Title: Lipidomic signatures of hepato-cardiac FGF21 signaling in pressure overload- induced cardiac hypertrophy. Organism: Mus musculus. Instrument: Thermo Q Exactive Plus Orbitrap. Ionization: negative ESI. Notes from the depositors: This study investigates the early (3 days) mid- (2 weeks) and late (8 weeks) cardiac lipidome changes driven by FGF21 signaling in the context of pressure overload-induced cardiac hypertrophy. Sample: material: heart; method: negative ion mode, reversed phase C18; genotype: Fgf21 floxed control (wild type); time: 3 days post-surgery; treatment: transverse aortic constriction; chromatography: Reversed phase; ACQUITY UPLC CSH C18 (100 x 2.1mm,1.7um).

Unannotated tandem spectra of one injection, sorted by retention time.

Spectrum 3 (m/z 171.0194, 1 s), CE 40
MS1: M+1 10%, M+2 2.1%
#peak_mz  I(rel)
69.8914  1
82.1010  1
88.0965  1
88.8753  1
89.0717  1
92.9943  2
102.9991  1
104.9942  3
115.9198  2
120.9890  1
127.0753  1
130.9934  1
142.9911  3
150.9996  2
171.0191  100

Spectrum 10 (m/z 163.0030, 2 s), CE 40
#peak_mz  I(rel)
65.0129  15
80.8890  18
91.0173  42
92.9943  100
94.9920  22
116.9193  65
116.9271  26
118.9914  86
119.0126  42
119.0487  40
135.0439  27
142.9914  37
163.0030  79

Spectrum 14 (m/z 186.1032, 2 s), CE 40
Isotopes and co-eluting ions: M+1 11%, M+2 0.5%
#peak_mz  I(rel)
52.9142  2
68.9479  5
99.9240  9
100.9247  3
115.9193  4
145.0764  4
158.8923  3
170.0713  17
186.1029  100

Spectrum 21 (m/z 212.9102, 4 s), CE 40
#peak_mz  I(rel)
68.9941  5
112.9839  5
118.9229  100
192.9902  5
212.9104  27

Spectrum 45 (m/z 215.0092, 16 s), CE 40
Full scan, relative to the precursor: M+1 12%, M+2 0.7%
#peak_mz  I(rel)
144.0079  12
171.0192  2
172.0035  1
215.0095  100

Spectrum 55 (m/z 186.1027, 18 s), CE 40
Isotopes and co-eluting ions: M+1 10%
#peak_mz  I(rel)
61.9866  3
69.9158  3
99.9244  13
115.9193  8
145.0759  5
158.8923  3
170.0712  19
186.1029  100

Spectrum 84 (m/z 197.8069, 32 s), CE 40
#peak_mz  I(rel)
160.8412  38
162.8381  100
197.8074  55

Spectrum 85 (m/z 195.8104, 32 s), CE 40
#peak_mz  I(rel)
160.8411  100
195.8103  43

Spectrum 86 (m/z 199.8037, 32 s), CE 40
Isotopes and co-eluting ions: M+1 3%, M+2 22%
#peak_mz  I(rel)
162.8382  100
164.8352  93
199.8044  81

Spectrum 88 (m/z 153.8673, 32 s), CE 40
#peak_mz  I(rel)
118.8982  1
153.8676  100

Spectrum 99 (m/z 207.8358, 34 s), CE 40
#peak_mz  I(rel)
79.9559  21
117.8896  9
124.0060  100
139.0000  30
140.0036  81

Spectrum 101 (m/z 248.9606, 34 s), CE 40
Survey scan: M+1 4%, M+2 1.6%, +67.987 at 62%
#peak_mz  I(rel)
112.9843  100

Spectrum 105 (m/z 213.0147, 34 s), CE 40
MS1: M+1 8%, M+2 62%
#peak_mz  I(rel)
115.0195  20
127.0501  5
145.0607  24
197.9912  100
213.0148  53

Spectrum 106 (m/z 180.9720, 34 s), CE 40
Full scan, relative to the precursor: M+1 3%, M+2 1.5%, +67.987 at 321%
#peak_mz  I(rel)
68.9941  9
86.9847  5
112.9842  100
135.0075  7

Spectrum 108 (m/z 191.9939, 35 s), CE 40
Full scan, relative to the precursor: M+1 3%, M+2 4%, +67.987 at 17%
#peak_mz  I(rel)
79.9558  16
124.0061  100

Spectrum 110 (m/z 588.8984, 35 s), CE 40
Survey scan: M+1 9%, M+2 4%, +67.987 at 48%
#peak_mz  I(rel)
109.1077  23
112.9844  100
221.9984  20
248.9607  29
428.1710  20

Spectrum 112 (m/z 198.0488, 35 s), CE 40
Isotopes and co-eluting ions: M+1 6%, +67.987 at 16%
#peak_mz  I(rel)
88.0389  100
99.9245  12
100.0072  5
130.0606  16
156.8939  5
174.0248  8

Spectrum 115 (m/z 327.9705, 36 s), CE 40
#peak_mz  I(rel)
99.9248  100
132.9892  86
162.9652  91

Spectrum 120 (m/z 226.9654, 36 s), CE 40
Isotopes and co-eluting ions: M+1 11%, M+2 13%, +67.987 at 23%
#peak_mz  I(rel)
86.9922  6
102.9873  33
130.9824  100
158.9775  77

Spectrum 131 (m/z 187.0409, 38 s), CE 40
#peak_mz  I(rel)
99.9243  17
115.0195  92
115.9191  5
117.0393  12
125.0959  28
131.0123  7
142.8974  9
142.9351  6
143.1067  4
143.8982  8
143.9317  10
145.0342  5
158.8919  9
159.0864  7
159.8927  6
187.0410  100

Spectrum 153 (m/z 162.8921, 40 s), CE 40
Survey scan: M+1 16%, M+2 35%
#peak_mz  I(rel)
77.0821  1
91.0175  1
92.9942  3
104.9847  4
106.9892  2
116.9195  3
116.9271  2
118.9251  5
118.9325  1
118.9911  3
119.0490  2
132.9796  2
134.9841  4
142.9232  1
142.9905  2
144.9218  1
145.8890  2
162.8925  100

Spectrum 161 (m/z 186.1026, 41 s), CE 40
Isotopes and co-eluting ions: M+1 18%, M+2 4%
#peak_mz  I(rel)
72.9876  4
99.9243  54
100.9245  16
101.9229  8
103.0365  4
115.9196  9
142.8971  12
158.8924  11
170.0712  23
186.1028  100

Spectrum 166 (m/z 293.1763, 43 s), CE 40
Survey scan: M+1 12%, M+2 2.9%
#peak_mz  I(rel)
71.0123  8
127.0752  5
177.0912  7
192.1149  9
205.1229  9
207.1384  8
220.1467  71
221.1545  100
235.1341  7
236.1056  87
293.1760  10

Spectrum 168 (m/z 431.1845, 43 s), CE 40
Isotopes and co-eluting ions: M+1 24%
#peak_mz  I(rel)
78.9574  26
89.0340  10
148.9998  39
205.1596  17
355.1687  100
385.1785  58
431.1841  55

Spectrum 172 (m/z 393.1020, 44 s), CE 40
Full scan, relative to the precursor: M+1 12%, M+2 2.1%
#peak_mz  I(rel)
99.9243  100
115.9193  13
116.9272  28
171.9460  24
320.0724  4
393.1026  55

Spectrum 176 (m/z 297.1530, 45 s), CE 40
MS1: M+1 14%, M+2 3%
#peak_mz  I(rel)
183.0113  43
184.0191  2
197.0271  3
216.0097  4
297.1529  100

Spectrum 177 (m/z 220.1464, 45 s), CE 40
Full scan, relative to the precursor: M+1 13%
#peak_mz  I(rel)
98.9474  2
99.9241  1
148.0517  9
177.9024  2
205.1229  29
215.8459  9
220.1467  100

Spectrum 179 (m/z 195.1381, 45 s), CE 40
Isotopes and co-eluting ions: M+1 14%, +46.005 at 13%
#peak_mz  I(rel)
58.0069  1
91.9195  2
92.9275  9
109.0643  4
111.0801  3
118.9228  2
125.0963  1
130.9911  12
145.0044  1
148.8589  1
154.9922  1
160.8272  1
167.1432  8
174.9992  1
176.8944  5
177.9028  2
178.8573  2
179.1068  6
195.1383  100

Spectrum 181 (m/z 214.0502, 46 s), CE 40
#peak_mz  I(rel)
99.9241  4
119.9227  7
154.8793  2
177.9026  16
184.0516  11
188.7936  3
214.0506  100

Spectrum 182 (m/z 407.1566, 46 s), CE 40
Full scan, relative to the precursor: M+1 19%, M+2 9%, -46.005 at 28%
#peak_mz  I(rel)
69.0885  10
69.0916  11
118.0870  7
190.0990  13
197.8270  9
207.1390  7
220.1470  23
250.0714  12
276.0853  21
278.1004  8
304.0801  100
307.1399  15
321.1198  22
361.1522  86

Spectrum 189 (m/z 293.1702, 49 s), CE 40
#peak_mz  I(rel)
71.0123  8
177.0910  4
192.1147  7
205.1225  8
207.1387  6
220.1467  59
221.1544  100
235.1338  5
236.1055  87

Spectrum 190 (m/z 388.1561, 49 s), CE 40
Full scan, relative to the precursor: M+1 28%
#peak_mz  I(rel)
164.0343  100
228.0671  7
388.1570  68

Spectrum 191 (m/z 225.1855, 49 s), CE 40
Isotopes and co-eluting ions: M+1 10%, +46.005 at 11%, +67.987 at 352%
#peak_mz  I(rel)
59.0121  5
68.9940  6
92.9944  4
100.9445  6
112.9616  4
128.9950  4
156.9904  4
161.0020  4
204.9894  12
205.0276  3
225.1859  100

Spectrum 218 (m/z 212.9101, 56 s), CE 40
#peak_mz  I(rel)
68.9940  6
112.9841  6
118.9228  100
144.9894  4
164.9953  5
192.9910  11
212.9103  25

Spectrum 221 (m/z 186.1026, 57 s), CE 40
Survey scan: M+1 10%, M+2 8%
#peak_mz  I(rel)
57.0569  2
70.0704  2
92.9943  3
97.9300  3
99.9243  20
101.9227  3
111.8930  3
115.9193  6
116.9943  3
127.8883  5
142.8969  4
145.0759  4
158.8922  2
170.0713  19
186.1029  100

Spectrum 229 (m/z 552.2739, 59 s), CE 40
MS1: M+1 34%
#peak_mz  I(rel)
59.0123  10
78.9575  32
168.0418  6
224.0690  6
229.1965  5
242.0805  9
283.2431  34
327.2334  100

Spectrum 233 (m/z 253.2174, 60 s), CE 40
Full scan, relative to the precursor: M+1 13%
#peak_mz  I(rel)
68.9702  5
80.8882  2
92.9943  2
116.9943  6
128.9096  2
128.9943  2
166.9913  3
169.0066  3
173.0016  2
204.9888  5
212.9975  3
232.9842  10
233.0042  3
253.2177  100

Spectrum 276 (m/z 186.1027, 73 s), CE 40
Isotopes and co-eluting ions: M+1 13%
#peak_mz  I(rel)
92.9940  2
99.9245  16
101.9225  2
111.8928  2
115.9195  4
116.9947  3
127.8880  5
134.9621  2
142.8975  3
145.0758  7
158.8921  4
170.0712  17
186.1028  100

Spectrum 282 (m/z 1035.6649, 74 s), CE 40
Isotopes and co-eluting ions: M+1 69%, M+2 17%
#peak_mz  I(rel)
78.9576  12
224.0694  6
255.2331  86
480.3095  100
540.3320  8

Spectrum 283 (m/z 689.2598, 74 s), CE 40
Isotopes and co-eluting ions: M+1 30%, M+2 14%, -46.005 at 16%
#peak_mz  I(rel)
78.9574  30
89.9241  9
90.9220  33
90.9321  50
91.9298  82
93.9451  9
107.9249  18
107.9862  7
109.9405  19
147.9205  8
149.9358  100
158.9738  7
192.9285  15
193.9262  49
224.0700  9
314.3537  9
539.2433  18
583.2366  38
584.3546  8

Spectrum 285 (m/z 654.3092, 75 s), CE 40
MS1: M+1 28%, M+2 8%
#peak_mz  I(rel)
102.9870  7
115.9193  100
130.9824  13
158.9749  40

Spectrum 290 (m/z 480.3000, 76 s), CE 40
#peak_mz  I(rel)
78.9575  18
224.0692  8
255.2332  100

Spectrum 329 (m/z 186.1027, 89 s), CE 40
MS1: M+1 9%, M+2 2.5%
#peak_mz  I(rel)
60.0509  2
62.9216  2
95.1096  2
98.8912  2
99.9243  16
100.9245  3
101.9224  2
115.9193  7
142.8967  3
145.0759  4
158.8921  3
170.0711  18
186.1029  100

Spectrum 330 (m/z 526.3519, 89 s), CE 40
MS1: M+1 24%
#peak_mz  I(rel)
78.9575  80
168.0420  19
377.2460  14
466.3299  100

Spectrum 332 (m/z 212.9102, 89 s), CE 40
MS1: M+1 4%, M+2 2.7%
#peak_mz  I(rel)
68.9941  5
112.9842  4
118.9228  100
192.9899  7
212.9104  22

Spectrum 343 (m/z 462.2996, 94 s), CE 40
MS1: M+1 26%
#peak_mz  I(rel)
78.9575  100
140.0105  28
196.0375  24
265.2533  13
462.2999  98

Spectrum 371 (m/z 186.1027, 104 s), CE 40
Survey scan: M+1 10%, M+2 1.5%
#peak_mz  I(rel)
60.9313  2
61.9867  2
72.0917  2
92.9944  2
99.9244  20
100.9243  3
101.9226  2
111.8931  2
115.9193  8
116.9943  3
127.8881  4
142.8962  3
145.0757  6
158.8924  2
170.0714  17
186.1028  100

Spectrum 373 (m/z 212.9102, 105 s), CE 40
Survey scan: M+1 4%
#peak_mz  I(rel)
68.9941  6
112.9840  6
118.9229  100
144.9896  5
192.9907  9
212.9106  28

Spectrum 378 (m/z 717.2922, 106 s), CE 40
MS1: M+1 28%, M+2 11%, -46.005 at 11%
#peak_mz  I(rel)
68.9564  14
68.9596  23
78.9576  56
90.9224  54
90.9320  83
91.9299  93
93.9454  23
107.9253  26
109.9406  20
122.9625  9
149.9359  100
156.1136  9
188.0241  10
192.9276  11
193.9261  41
197.0362  11
283.2675  13
412.0290  10
516.0694  12
567.2789  24
611.2681  32
617.1130  10

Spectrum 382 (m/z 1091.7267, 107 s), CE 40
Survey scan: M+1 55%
#peak_mz  I(rel)
78.9575  12
224.0693  7
283.2638  79
508.3407  100
568.3627  7

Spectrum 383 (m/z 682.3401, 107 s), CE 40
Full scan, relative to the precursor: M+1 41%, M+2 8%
#peak_mz  I(rel)
115.9194  100
158.9747  37

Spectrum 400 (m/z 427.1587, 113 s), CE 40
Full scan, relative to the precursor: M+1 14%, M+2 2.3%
#peak_mz  I(rel)
99.9244  88
115.9194  100
116.9273  44
427.1588  22

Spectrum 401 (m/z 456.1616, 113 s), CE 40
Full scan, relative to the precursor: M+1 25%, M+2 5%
#peak_mz  I(rel)
54.0842  5
60.9363  5
99.9243  100
115.9193  29
116.9274  14

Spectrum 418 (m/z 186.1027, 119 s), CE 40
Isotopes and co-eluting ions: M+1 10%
#peak_mz  I(rel)
70.0739  2
92.9942  4
99.9243  6
100.9453  2
115.9195  9
116.9942  4
122.1255  2
127.8877  3
130.0058  2
145.0760  5
150.0876  2
158.8919  2
166.9913  3
170.0715  17
186.1029  100

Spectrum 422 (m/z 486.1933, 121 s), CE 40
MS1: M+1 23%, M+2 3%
#peak_mz  I(rel)
99.9244  100
115.9196  29
116.9272  32
138.9006  5
185.9617  47
255.2343  12
355.1598  6
396.1996  15

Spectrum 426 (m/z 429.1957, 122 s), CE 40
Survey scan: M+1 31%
#peak_mz  I(rel)
99.9242  9
115.9194  100
116.9275  8
172.9537  5

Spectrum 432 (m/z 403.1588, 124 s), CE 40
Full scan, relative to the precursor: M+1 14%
#peak_mz  I(rel)
99.9243  100
115.9194  51
116.9272  69
403.1583  33

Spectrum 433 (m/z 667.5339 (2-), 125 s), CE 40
#peak_mz  I(rel)
255.2331  100
256.2374  6
667.5359  53

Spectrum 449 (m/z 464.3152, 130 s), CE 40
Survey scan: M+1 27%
#peak_mz  I(rel)
78.9575  100
140.0108  25
152.9945  5
196.0375  22
267.2698  25
464.3147  94

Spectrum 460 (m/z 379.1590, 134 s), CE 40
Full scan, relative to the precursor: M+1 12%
#peak_mz  I(rel)
99.9243  64
115.9193  39
116.9272  100
202.9920  4
379.1596  68

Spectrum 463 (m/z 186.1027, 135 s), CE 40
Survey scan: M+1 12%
#peak_mz  I(rel)
63.0927  2
99.9242  12
100.9240  2
108.0872  2
115.9194  11
127.8886  3
130.0375  2
142.8972  3
145.0756  4
158.8922  3
166.9922  3
170.0714  19
174.7893  2
186.1028  100

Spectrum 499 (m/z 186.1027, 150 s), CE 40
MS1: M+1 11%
#peak_mz  I(rel)
99.9245  10
100.9246  2
115.9192  9
116.9943  2
142.8969  3
145.0759  6
158.8916  2
170.0717  16
186.1029  100

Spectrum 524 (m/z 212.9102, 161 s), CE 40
#peak_mz  I(rel)
68.9941  5
112.9841  5
118.9228  100
192.9903  5
212.9101  25
